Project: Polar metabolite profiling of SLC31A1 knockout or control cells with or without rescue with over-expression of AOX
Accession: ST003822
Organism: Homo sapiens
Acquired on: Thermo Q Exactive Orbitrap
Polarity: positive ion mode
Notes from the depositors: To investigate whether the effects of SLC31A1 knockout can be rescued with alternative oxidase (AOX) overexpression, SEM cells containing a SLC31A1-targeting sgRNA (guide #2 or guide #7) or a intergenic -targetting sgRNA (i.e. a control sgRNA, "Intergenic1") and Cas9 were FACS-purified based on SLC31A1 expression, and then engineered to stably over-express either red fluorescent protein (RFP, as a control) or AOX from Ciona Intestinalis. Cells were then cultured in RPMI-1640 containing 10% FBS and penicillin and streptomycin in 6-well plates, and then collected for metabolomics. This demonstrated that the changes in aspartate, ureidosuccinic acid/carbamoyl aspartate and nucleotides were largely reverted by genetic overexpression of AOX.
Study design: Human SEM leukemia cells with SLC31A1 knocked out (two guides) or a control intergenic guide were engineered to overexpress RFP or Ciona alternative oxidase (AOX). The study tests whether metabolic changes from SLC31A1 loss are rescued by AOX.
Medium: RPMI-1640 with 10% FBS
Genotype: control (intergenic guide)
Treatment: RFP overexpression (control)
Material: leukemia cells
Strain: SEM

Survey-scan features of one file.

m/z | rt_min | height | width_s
357.118 | 8.51 | 6.5e4 | 7
456.134 | 8.51 | 6.3e4 | 10
401.212 | 8.51 | 6.3e4 | 24
179.037 | 8.51 | 4.7e4 | 7
82.052 | 8.51 | 3.7e4 | 12
212.165 | 8.51 | 3.3e4 | 13
176.092 | 8.53 | 2.9e5 | 13
568.148 | 8.53 | 1.5e5 | 13
157.074 | 8.53 | 1.2e5 | 21
540.156 | 8.53 | 8.2e4 | 12
461.358 | 8.53 | 7.0e4 | 29
358.071 | 8.53 | 6.3e4 | 10
84.064 | 8.53 | 5.6e4 | 29
95.060 | 8.53 | 4.3e4 | 18
293.010 | 8.55 | 1.1e5 | 16
375.197 | 8.55 | 8.9e4 | 13
367.037 | 8.55 | 6.9e4 | 15
177.160 | 8.55 | 6.5e4 | 30
228.232 | 8.55 | 4.8e4 | 15
234.076 | 8.55 | 4.4e4 | 9
110.060 | 8.55 | 4.3e4 | 9
241.154 | 8.55 | 4.3e4 | 13
135.095 | 8.58 | 3.4e5 | 13
175.072 | 8.58 | 1.8e5 | 13
98.984 | 8.58 | 1.4e5 | 7
499.215 | 8.58 | 7.5e4 | 12
332.146 | 8.58 | 7.1e4 | 6
482.149 | 8.58 | 7.0e4 | 21
150.027 | 8.58 | 6.0e4 | 30
665.162 | 8.58 | 5.9e4 | 6
384.092 | 8.58 | 5.7e4 | 13
75.100 | 8.58 | 5.4e4 | 7
290.269 | 8.58 | 5.4e4 | 18
176.080 | 8.58 | 4.6e4 | 6
123.080 | 8.58 | 3.9e4 | 9
133.073 | 8.60 | 1.9e5 | 9
365.069 | 8.60 | 1.4e5 | 13
462.090 | 8.60 | 6.8e4 | 15
294.089 | 8.60 | 6.6e4 | 19
207.124 | 8.60 | 4.1e4 | 16
